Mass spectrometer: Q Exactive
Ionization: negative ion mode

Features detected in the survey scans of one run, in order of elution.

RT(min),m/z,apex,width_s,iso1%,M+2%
8.26,308.067,5.9e5,12,-,-
8.26,278.072,5.4e5,11,-,-
8.26,323.008,4.8e5,10,-,-
8.26,346.119,3.7e5,13,-,-
8.26,332.993,1.9e5,6,-,-
8.26,361.959,1.8e5,9,-,-
8.29,349.040,4.1e5,14,-,-
8.29,218.024,2.1e5,7,-,-
8.29,391.068,1.5e5,4,-,-
8.30,296.016,2.7e5,12,29,-
8.30,541.063,7.6e4,10,-,-
8.30,505.050,5.3e4,13,-,-
8.31,321.045,5.3e5,13,-,-
8.31,73.029,3.0e5,6,-,-
8.31,233.030,2.6e5,3,-,-
8.31,392.066,2.5e5,6,-,-
8.31,429.074,2.1e5,7,-,-
8.31,321.064,1.9e5,7,-,-
8.33,381.086,8.2e4,13,-,-
8.33,118.023,3.4e5,6,-,-
8.33,100.008,3.3e5,9,-,-
8.33,487.040,2.7e5,11,-,-
8.33,369.014,2.5e5,13,-,-
8.33,460.048,2.3e5,4,-,-
8.33,408.084,2.2e5,4,-,-
8.35,326.074,9.7e4,10,-,-
8.35,363.075,6.2e4,12,-,-
8.35,445.053,4.5e4,10,-,-
8.36,350.043,2.5e5,4,-,-
8.36,422.064,2.2e5,6,-,-
8.36,470.061,1.8e5,4,-,-
8.38,280.049,1.8e5,13,-,-
8.38,437.074,1.3e5,13,-,-
8.38,345.069,7.4e4,15,-,-
8.38,278.074,4.7e5,9,-,-
8.38,328.061,4.1e5,17,-,-
8.38,207.015,2.9e5,9,-,-
8.38,310.079,2.8e5,4,-,-
8.38,309.024,2.3e5,10,-,-
8.38,405.067,2.1e5,3,-,-
